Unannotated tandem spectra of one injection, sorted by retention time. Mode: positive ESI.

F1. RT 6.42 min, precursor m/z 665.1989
peak_mz = [149.0514,334.0940,337.1011,338.1060,339.1052,351.0869,351.1185,351.1737,353.0752,354.0778,355.0780,373.2223]
RelativeIntensity = [2,3,100,19,4,4,3,2,30,5,2,4]

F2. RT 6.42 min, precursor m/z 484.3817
peak_mz = [105.0287,106.0327,149.0556,150.0594,199.0432,207.0485,225.0561,226.0591,227.0559,251.0748,269.0817,303.0692,311.0712,326.1043,327.1062,329.0834,330.0850,331.0850,355.0996,356.1054,357.1013,459.1265,460.1282,461.1280,462.1270]
RelativeIntensity = [46,4,100,11,5,3,7,3,3,2,3,6,3,16,7,9,4,2,22,6,4,34,14,12,3]

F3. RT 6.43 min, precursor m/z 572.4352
peak_mz = [107.0808,117.0898,133.0828,134.0857,139.0698,149.0575,177.1031,201.1310,227.1270,229.1535,251.0142,261.1059,262.1099,277.0878,334.0896,337.1026,338.1062,369.1885,387.0775,449.1986,475.0984,535.1336]
RelativeIntensity = [3,2,3,3,2,10,3,2,2,2,2,50,5,2,3,100,7,2,2,2,3,2]

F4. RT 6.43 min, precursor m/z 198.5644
peak_mz = [105.0301,113.9614,140.0784,145.0090,159.0783,163.0237,164.0226,165.0127,178.9954,181.0363,183.0406,183.9946,197.0056]
RelativeIntensity = [100,13,8,18,17,33,16,10,11,16,10,9,21]

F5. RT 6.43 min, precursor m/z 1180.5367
peak_mz = [129.0727,135.0795,149.0618,337.1049,383.2354,503.2815,504.2882,563.3014,564.2963,593.0189,623.3157,683.3470,684.3601,743.3616,744.3672,803.3782,804.3707,822.3989,863.3921,864.4053,867.3370,923.4205,983.4402,1001.4554,1043.4519,1044.4607,1103.4872,1180.5488]
RelativeIntensity = [27,29,23,45,24,55,32,40,51,23,75,62,33,62,25,25,40,23,31,59,23,30,23,22,26,32,32,100]

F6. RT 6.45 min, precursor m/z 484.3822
peak_mz = [105.0290,106.0330,149.0559,150.0611,177.1109,189.0344,199.0404,207.0470,225.0595,226.0609,269.0856,285.0544,303.0694,311.0766,326.1045,327.1047,329.0871,330.0859,355.1012,356.1032,357.1052,459.1287,460.1318,461.1307]
RelativeIntensity = [42,3,100,8,2,2,4,2,3,5,3,3,5,3,15,3,13,5,14,7,4,38,12,8]

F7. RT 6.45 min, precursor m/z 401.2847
peak_mz = [105.0289,106.0319,139.0357,147.0759,149.0576,163.0719,179.0009,185.1310,189.0378,202.1059,215.0181,216.0214,219.0560,223.0215,225.0585,227.0382,235.0627,250.0519,286.0620,296.0923,334.0055,355.0900,361.0887,383.0894,399.0576,399.2588,399.3129,401.2851]
RelativeIntensity = [6,2,2,2,17,2,3,3,3,2,23,3,3,2,2,2,2,2,2,2,2,2,2,3,2,4,2,100]

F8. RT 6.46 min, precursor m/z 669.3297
peak_mz = [133.0863,155.0979,161.0570,261.0950,263.0776,337.1006,337.2006,338.1104,339.2559,353.0765,354.0821,355.0776,355.2160,355.2819,356.2115,357.1878,371.2125,372.2174,373.2252,373.2815,374.2280,375.2170,391.2336,392.2397,417.0697,609.3199,667.3179,669.3291]
RelativeIntensity = [4,3,3,3,3,15,4,8,4,32,8,3,32,9,6,6,5,5,100,3,23,3,48,9,3,3,3,18]

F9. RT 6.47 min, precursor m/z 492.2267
peak_mz = [105.0289,114.1244,149.0557,150.0623,231.1111,233.0348,247.0607,261.1391,273.0822,285.0598,285.1197,318.1269,329.0815,334.0945,334.2460,335.0991,336.0934,345.0544,355.2123,371.0746,389.0549,389.0922,455.2991,463.2907,475.1048,476.1132,489.3425,490.3395]
RelativeIntensity = [10,2,24,5,2,2,2,2,3,5,2,2,3,100,3,14,3,3,3,7,2,5,3,2,13,5,36,16]

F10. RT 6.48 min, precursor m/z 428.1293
peak_mz = [101.0537,105.0291,125.0871,149.0571,150.0599,160.9868,163.0695,173.0883,175.1105,181.0392,210.0710,215.0212,218.0504,219.0162,225.0605,231.1791,235.1412,263.0379,264.0893,271.0711,285.0653,286.1195,334.0977,345.2466,352.1335,389.1004,391.0764,399.1714]
RelativeIntensity = [9,18,11,41,9,11,10,10,11,11,11,10,12,11,12,10,9,21,10,100,27,10,10,12,10,13,9,10]

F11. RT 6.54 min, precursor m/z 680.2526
peak_mz = [149.0556,233.0745,337.1023,338.1064,353.0967,365.1338,366.1377,367.1439]
RelativeIntensity = [2,16,53,10,15,100,22,3]

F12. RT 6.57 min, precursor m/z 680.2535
peak_mz = [233.0787,337.1030,338.1061,339.1101,353.0898,365.1339,366.1379,367.1387]
RelativeIntensity = [4,47,10,2,2,100,19,3]

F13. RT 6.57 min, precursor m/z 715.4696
peak_mz = [87.0426,101.0538,165.0874,201.1064,222.1429,245.0780,253.1359,255.1601,265.1731,277.2142,295.6843,309.1848,317.2455,336.2295,337.1072,338.1053,339.1077,355.2007,371.2302,373.1772,401.2025,402.2052,403.2205,441.2736,471.2483,708.4822,713.2483,715.4761]
RelativeIntensity = [10,27,8,8,7,9,7,8,8,11,7,9,6,7,9,17,6,6,8,7,100,19,6,7,7,7,7,7]

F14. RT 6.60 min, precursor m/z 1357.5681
peak_mz = [253.1309,261.1074,336.1188,337.1063,338.1121,338.2678,354.0621,365.1252,392.2396,395.2021,415.2057,428.2504,735.4000,744.4687,747.1636,796.3895,926.0375,984.1951,1043.2333,1045.8711,1060.1154,1173.2301,1281.9570,1301.5693,1352.6056,1354.6178,1355.6158,1357.5682]
RelativeIntensity = [3,3,5,14,3,4,3,12,4,4,3,4,3,3,4,3,3,6,3,3,3,4,3,3,4,8,4,100]

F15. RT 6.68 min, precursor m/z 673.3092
peak_mz = [133.0828,149.0554,163.0712,177.1086,289.1146,345.1777,346.1828,347.1823,351.1171,352.1248]
RelativeIntensity = [3,10,14,2,8,100,20,3,18,6]

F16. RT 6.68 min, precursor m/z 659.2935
peak_mz = [105.0284,119.0442,133.0819,149.0550,150.0599,163.0714,165.0884,215.0426,247.2036,289.1157,291.2327,335.1240,337.1029,345.1776,346.1769,347.1832,351.1194]
RelativeIntensity = [2,4,5,21,2,9,2,2,3,4,2,6,12,100,7,3,8]

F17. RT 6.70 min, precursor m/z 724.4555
peak_mz = [89.0568,117.0875,131.0643,133.0825,134.0868,166.0877,175.0933,177.1071,178.1186,209.1151,219.1181,221.1315,232.1299,247.2050,283.1778,291.2281,292.2294,337.1042,351.1158,365.1341,397.1203,407.1429,409.1232,410.1281,482.2168,482.7106,721.4526,722.7960]
RelativeIntensity = [16,9,18,100,19,15,16,63,11,13,11,30,9,22,11,29,9,15,19,13,11,11,50,12,9,9,16,9]

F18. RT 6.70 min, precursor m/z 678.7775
peak_mz = [87.0382,89.0549,117.0861,131.0673,133.0819,134.0854,147.0768,165.0871,166.0882,168.1022,175.0941,177.1091,178.1096,188.1010,221.1350,247.2052,283.1736,291.2274,311.1990,333.2128,337.1020,338.1054,351.1191,352.1187,365.1333,366.1381,451.2285,495.2578]
RelativeIntensity = [2,6,2,3,23,2,2,2,3,3,5,19,4,2,5,6,4,10,4,2,42,9,55,4,100,17,3,3]

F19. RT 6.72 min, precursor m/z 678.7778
peak_mz = [87.0386,89.0549,117.0880,121.0596,131.0658,133.0824,144.0714,165.0870,166.0893,175.0938,177.1086,188.1009,199.1220,221.1364,232.1255,247.2026,283.1731,291.2297,309.1869,335.2576,337.1029,338.1043,351.1184,353.2141,365.1346,366.1368,407.2031,451.2253]
RelativeIntensity = [3,6,4,3,3,27,3,6,4,4,26,4,4,8,3,12,5,14,4,7,47,13,21,4,100,18,5,4]

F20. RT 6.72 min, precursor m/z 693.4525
peak_mz = [89.0545,117.0864,131.0671,133.0816,146.0873,147.0768,165.0891,166.0840,175.0939,177.1081,178.1142,188.1018,210.1171,219.1196,221.1362,247.2034,248.2055,265.1617,283.1714,291.2282,292.2303,335.2589,351.1182,352.1220,353.2080,365.1319,366.1350,441.2625]
RelativeIntensity = [19,10,22,99,12,10,23,17,27,92,16,14,12,9,39,21,11,15,17,73,10,12,63,16,9,100,13,9]

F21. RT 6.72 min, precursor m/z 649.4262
peak_mz = [89.0528,133.0823,165.0884,175.0925,177.1084,209.1134,219.1181,221.1346,232.1311,247.2037,283.1730,291.2291,335.2584,337.1021,338.1044,407.2041,451.2311]
RelativeIntensity = [5,15,2,3,13,3,3,2,2,5,3,7,3,100,18,2,2]

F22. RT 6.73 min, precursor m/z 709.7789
peak_mz = [89.0546,117.0879,124.0769,131.0652,133.0825,144.0749,166.0845,175.0933,177.1089,210.1139,219.1163,221.1357,235.1320,245.0765,247.2008,248.2002,265.1586,273.2168,291.2308,292.2345,317.2458,337.1044,365.1290,366.1425,393.1270,397.1269,495.2559,709.7807]
RelativeIntensity = [19,9,8,13,100,9,14,21,77,12,10,30,8,14,17,8,13,8,41,9,10,41,64,12,8,18,10,10]

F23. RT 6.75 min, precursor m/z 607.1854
peak_mz = [89.0746,117.1117,121.0874,131.0959,133.1111,144.1051,147.1102,165.1249,166.1237,175.1316,177.1476,178.1503,188.1426,193.1618,199.1672,209.1595,210.1593,221.1840,247.2563,255.2109,283.2349,291.2930,292.2976,335.3307,337.1747,407.2955,451.3281,495.3614]
RelativeIntensity = [27,10,15,14,100,9,9,20,19,13,69,14,18,9,14,12,12,35,43,9,22,62,13,11,9,16,19,16]

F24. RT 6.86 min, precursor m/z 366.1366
peak_mz = [95.0840,105.0290,123.0732,123.1123,149.0542,155.0808,159.0760,172.9340,177.1117,182.9859,189.1579,191.0306,216.0255,217.0867,219.0200,319.1999,321.2282,366.1390]
RelativeIntensity = [14,100,14,15,21,12,21,15,14,14,10,20,30,19,15,11,13,40]

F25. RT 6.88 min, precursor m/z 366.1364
peak_mz = [105.0294,106.0308,133.0794,166.0776,215.0186,219.1569,223.0097,242.1172,269.1112,319.2426,366.1337]
RelativeIntensity = [41,11,13,16,22,14,11,18,26,14,100]

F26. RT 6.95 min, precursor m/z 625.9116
peak_mz = [89.0552,121.0602,131.0663,133.0815,134.0840,165.0878,166.0874,175.0936,177.1086,191.1028,193.1197,209.1137,219.1194,221.1357,239.1471,247.2032,248.2083,273.2164,283.1715,291.2293,317.2453,327.1959,335.2598,407.2030,451.2296,495.2510,592.3456,592.8426]
RelativeIntensity = [21,17,10,100,8,26,8,24,61,11,8,23,8,17,7,42,11,12,13,73,7,9,13,8,11,9,17,15]

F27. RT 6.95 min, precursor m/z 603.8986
peak_mz = [89.0544,121.0602,131.0658,133.0820,147.0781,163.1098,165.0868,175.0924,177.1088,191.1039,199.1237,209.1133,221.1348,247.2043,248.2055,261.1080,273.2183,283.1736,291.2286,292.2331,309.1878,317.2451,335.2552,353.2150,365.1327,366.1400,407.2039,451.2269]
RelativeIntensity = [23,22,13,100,19,8,21,10,67,10,8,18,26,49,11,18,12,14,83,13,9,9,11,7,34,11,9,7]

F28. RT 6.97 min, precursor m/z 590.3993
peak_mz = [89.0551,121.0599,131.0659,133.0821,147.0765,165.0887,166.0861,175.0930,177.1082,188.0990,191.1030,199.1210,209.1147,210.1138,221.1348,247.2022,248.2069,265.1616,273.2182,283.1717,291.2283,292.2328,309.1911,335.2559,407.2005,451.2337,495.2545,581.8834]
RelativeIntensity = [29,16,14,100,10,27,11,15,71,10,9,13,15,11,30,66,9,10,11,16,77,15,9,17,10,16,11,11]

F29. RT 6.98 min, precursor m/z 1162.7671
peak_mz = [89.0527,117.0862,133.0814,134.0861,175.0933,177.1091,219.1203,221.1365,255.1581,273.2139,291.2308,327.2032,333.2382,335.2796,353.2128,365.1346,421.2852,441.2669,474.2825,529.3212,560.3255,573.3558,705.4348,1145.7588,1146.7583,1147.7567,1160.7617,1162.7693]
RelativeIntensity = [4,3,18,3,7,14,3,3,2,2,10,2,2,2,2,3,2,2,2,2,2,2,2,9,4,3,2,100]

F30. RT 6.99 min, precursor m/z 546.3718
peak_mz = [89.0552,102.0635,121.0604,131.0672,133.0817,147.0749,149.0556,163.0707,163.1083,165.0873,166.0862,175.0926,177.1089,178.1115,188.1000,193.0841,209.1128,221.1358,247.2023,248.2064,273.2176,291.2286,292.2326,335.2561,351.1429,407.2006,451.2274,495.2552]
RelativeIntensity = [28,8,27,20,100,15,23,56,9,31,9,18,70,9,11,9,17,32,75,10,14,79,14,8,21,13,21,14]

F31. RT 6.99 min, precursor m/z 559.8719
peak_mz = [87.0400,89.0542,121.0607,131.0646,133.0824,134.0854,147.0764,155.0951,165.0864,166.0920,175.0931,177.1099,191.1051,193.1182,199.1208,209.1161,219.1219,221.1341,239.1472,247.2023,248.2040,273.2173,291.2280,292.2327,335.2562,451.2285,495.2560,526.8069]
RelativeIntensity = [10,22,29,11,100,15,11,11,25,10,17,61,13,10,11,21,11,27,12,66,9,9,83,9,13,12,10,10]

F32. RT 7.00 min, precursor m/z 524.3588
peak_mz = [87.0389,89.0553,105.0289,121.0613,133.0824,147.0756,149.0545,163.0709,165.0863,166.0871,177.1077,178.1100,209.1121,221.1351,247.2034,248.2073,265.1596,283.1709,291.2296,292.2303,335.2553,354.1362,355.1390,407.2065,487.1587,488.1584,489.1566,495.2542]
RelativeIntensity = [13,21,20,29,85,14,16,69,37,18,61,12,22,19,81,13,19,12,75,16,14,100,35,14,95,29,20,17]

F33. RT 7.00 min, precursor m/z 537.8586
peak_mz = [89.0545,105.0296,121.0599,131.0638,133.0813,147.0764,155.0930,163.0703,165.0862,175.0965,177.1100,178.1141,209.1140,210.1169,221.1359,247.2037,255.1566,273.2149,283.1711,291.2290,292.2322,362.1239,363.1267,364.1237,407.2000,451.2263,503.1381,505.1426]
RelativeIntensity = [29,14,47,17,100,22,10,19,34,18,79,11,17,12,32,49,11,18,13,64,11,21,22,23,17,18,10,10]

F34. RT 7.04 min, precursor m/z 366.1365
peak_mz = [105.0279,106.0315,107.0379,161.0554,163.0724,164.0765,166.0758,182.9902,185.1274,189.0154,197.0099,198.0152,200.9938,219.0097,241.0194,243.0957,288.2568,346.2737,350.0726,366.1377]
RelativeIntensity = [75,4,5,5,10,4,5,4,6,4,3,4,4,7,4,22,4,4,3,100]

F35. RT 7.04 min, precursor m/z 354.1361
peak_mz = [105.0288,106.0330,145.0607,163.0208,163.0716,164.0758,181.0316,199.0415,200.0410,239.0746,263.0875,279.1020,281.1039,303.0697,304.0690,325.0908,343.1004]
RelativeIntensity = [100,10,3,2,55,5,7,13,3,8,3,3,3,10,2,3,5]

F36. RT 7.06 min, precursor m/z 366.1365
peak_mz = [96.0526,105.0288,106.0309,106.0582,163.0281,163.0706,164.0739,164.9805,178.9984,214.9761,215.0175,219.0073,223.0220,227.1772,237.0217,243.0957,244.1019,251.0187,257.2258,267.1028,310.0634,364.1786,366.1368]
RelativeIntensity = [6,100,15,5,5,17,7,7,4,5,7,5,4,7,5,26,8,5,4,4,5,5,93]

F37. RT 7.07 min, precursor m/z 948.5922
peak_mz = [133.0822,199.1229,232.1708,248.2088,265.1394,291.2276,330.1769,365.1327,393.3065,399.1963,427.1012,428.3498,441.2778,462.2787,532.7014,550.2309,609.2792,609.8731,626.5346,668.7960,671.3013,675.2861,705.7905,715.8095,944.6310,945.6396,946.4909,948.5891]
RelativeIntensity = [3,1,2,2,3,3,2,5,2,1,2,1,2,2,2,1,2,1,1,1,2,2,1,2,5,5,1,100]

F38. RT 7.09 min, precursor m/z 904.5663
peak_mz = [87.0410,133.0811,147.0729,177.1045,243.1336,247.2137,282.2905,284.1381,291.2314,335.1870,365.1452,415.2400,418.2061,423.1779,428.0982,542.2375,562.3424,573.2765,586.7675,602.7438,611.2521,731.8401,752.3120,900.6185,902.5536,902.8579,903.0342,904.5664]
RelativeIntensity = [3,7,2,2,2,3,2,2,4,2,4,2,2,2,2,3,3,2,2,2,2,2,2,3,2,3,2,100]

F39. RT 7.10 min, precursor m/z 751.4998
peak_mz = [87.0448,117.0861,133.0826,163.0704,175.0987,177.1085,199.1259,221.1339,235.1341,239.1448,253.1385,265.1589,295.6847,305.2416,365.1313,403.7815,411.1275,412.1326,413.1297,414.1375,430.1428,439.2340,451.2231,521.3397,570.8621,749.4938,749.9449,751.5051]
RelativeIntensity = [3,3,13,6,5,5,3,5,3,3,3,3,3,3,4,3,100,26,11,4,4,3,4,3,3,12,8,14]

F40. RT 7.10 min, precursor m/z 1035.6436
peak_mz = [133.0799,175.0906,219.1236,221.1327,247.2029,291.2330,292.2299,365.1294,366.1347,675.3172,691.3111,691.3780,692.3134,693.3187,694.2781,694.3147,709.3188,711.2885,713.3210,768.4860,793.8816,854.4979,938.3768,1014.6565,1030.6897,1031.7041,1032.6819,1035.6427]
RelativeIntensity = [3,3,5,4,4,7,4,5,4,5,29,3,6,11,5,4,8,3,4,3,4,4,3,3,6,14,8,100]

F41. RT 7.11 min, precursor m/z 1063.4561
peak_mz = [365.1330,721.3095,721.5867,721.6918,722.3094,723.2592,723.3118,724.3074,739.3159,740.3238,741.3228,1059.7086,1060.6964,1063.4567]
RelativeIntensity = [3,100,3,2,46,4,15,5,46,23,7,8,4,4]

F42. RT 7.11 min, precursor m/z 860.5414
peak_mz = [133.0827,163.0718,168.1050,171.0597,177.1194,178.1131,213.1388,221.1469,247.2110,255.1026,255.2658,291.2281,292.2295,300.2841,309.1106,334.1414,365.1335,421.7209,463.0988,516.2314,519.1961,520.2206,839.5472,856.5732,857.5286,857.5967,858.5657,860.5418]
RelativeIntensity = [2,2,2,2,2,2,2,2,3,2,3,2,3,2,2,3,4,2,2,2,2,2,2,3,4,2,2,100]

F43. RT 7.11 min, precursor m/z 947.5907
peak_mz = [133.0791,134.0838,163.0683,175.0702,177.1335,178.1138,233.1669,291.2367,365.1358,409.3426,453.7233,475.2090,496.2274,589.4146,607.2841,607.4117,625.7863,645.2731,646.7639,735.3105,765.8122,927.5975,943.5903,943.6384,944.6483,945.5965,945.6531,947.5933]
RelativeIntensity = [5,5,3,3,3,5,6,4,11,6,3,3,3,7,3,3,3,5,3,5,5,3,4,10,6,3,4,100]

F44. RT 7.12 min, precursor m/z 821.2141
peak_mz = [105.0313,133.0835,147.0787,163.0742,265.1602,357.0374,365.1329,366.1287,375.0425,393.0499,399.1148,451.2317,477.0483,479.0683,479.2159,480.0661,480.3096,481.0789,497.0773,498.0800,499.0815,500.0879,653.1364,665.3904,816.5362,817.5171,818.5201,819.4505]
RelativeIntensity = [3,5,3,4,2,2,18,2,7,3,3,2,3,39,3,13,3,3,100,13,9,2,2,3,3,12,5,2]

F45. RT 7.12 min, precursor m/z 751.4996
peak_mz = [89.0556,117.0882,133.0813,165.0856,177.1077,191.1046,221.1381,261.2180,291.2281,305.2451,309.1910,331.2673,365.1284,366.1405,409.2231,411.1263,412.1296,413.1305,414.1366,439.0943,448.0883,508.0437,747.5659,748.5601,749.3117,749.5103,749.9523,751.5095]
RelativeIntensity = [6,4,12,4,14,5,6,7,6,5,4,3,5,3,4,100,28,13,4,4,4,3,6,4,4,13,4,34]

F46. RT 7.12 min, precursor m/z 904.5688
peak_mz = [93.0632,115.0694,163.0733,233.1775,301.1692,341.1600,365.1324,366.1402,381.6974,439.2580,444.2049,447.1924,456.2423,482.7108,485.2955,530.8096,551.2319,553.3371,563.2899,602.2729,625.9174,641.2679,752.8473,843.3398,896.9011,900.6286,901.5865,904.5723]
RelativeIntensity = [4,10,11,4,4,5,10,10,5,5,4,4,4,5,4,5,6,6,5,5,4,5,4,6,4,5,8,100]

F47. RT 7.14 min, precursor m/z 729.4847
peak_mz = [87.0384,89.0548,133.0816,149.0931,163.0721,175.0974,177.1089,178.1117,221.1347,255.1500,261.2143,265.1620,287.2289,299.1864,305.2485,306.2863,360.2445,365.1350,366.1373,383.1035,384.1168,387.2813,388.3022,397.2358,415.2440,723.4431,727.3324,727.4600]
RelativeIntensity = [3,4,13,3,4,4,10,4,11,3,4,3,3,3,13,3,2,14,4,8,7,8,3,4,3,3,4,100]

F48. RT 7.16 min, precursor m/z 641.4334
peak_mz = [89.0537,133.0813,163.0726,165.0855,177.1087,209.1182,221.1363,239.1484,261.2179,265.1623,279.1564,283.1684,303.2254,305.2464,309.1955,327.1961,343.2224,349.2756,353.2221,365.1332,366.1452,371.2238,407.1953,627.4773,639.2895,639.4071,639.8884,641.4377]
RelativeIntensity = [25,30,8,9,25,9,15,6,12,8,6,7,11,24,8,6,9,8,10,36,9,8,6,7,6,100,6,10]

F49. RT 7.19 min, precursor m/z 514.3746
peak_mz = [85.0954,89.0559,105.0261,111.1140,117.0858,124.0781,133.0818,134.0845,155.0933,163.0727,164.0752,166.0885,173.0744,177.1096,221.1371,283.1700,289.1729,327.1955,333.1924,362.1246,363.1308,365.1303,399.1210,406.2480,444.3115,495.3810,503.1359,504.1452]
RelativeIntensity = [21,30,17,15,12,8,100,12,8,38,15,8,15,75,30,15,10,9,12,75,8,17,8,10,8,8,55,21]

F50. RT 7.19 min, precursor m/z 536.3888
peak_mz = [87.0367,89.0539,105.0278,133.0828,146.0867,149.0559,159.1070,163.0720,165.0887,175.0923,177.1094,178.1111,210.1083,219.1158,263.1486,273.1513,283.1673,301.1130,362.1265,362.2235,363.1258,365.1346,377.2081,377.3237,503.1317,504.1346,521.1453,533.3555]
RelativeIntensity = [17,30,41,75,11,12,11,69,13,13,100,17,15,13,13,11,13,31,87,17,24,35,13,11,67,27,37,12]

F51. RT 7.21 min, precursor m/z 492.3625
peak_mz = [89.0540,111.0324,117.0886,131.0689,132.0677,133.0827,135.0797,159.1312,166.0859,177.1073,183.2098,186.1181,188.0989,199.1174,201.1074,219.1180,221.1371,251.0143,265.1647,289.1501,303.1726,332.7291,333.1852,365.3717,366.1362,429.3291,489.3057,490.2937]
RelativeIntensity = [17,10,27,14,8,100,12,9,9,67,13,9,9,9,19,8,21,8,15,9,9,8,13,10,9,9,10,9]

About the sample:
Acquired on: maXis
Study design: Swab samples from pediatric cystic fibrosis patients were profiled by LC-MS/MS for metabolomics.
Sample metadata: run type: blank; method: maXis LC-MS/MS
Study: Pediatric CF samples
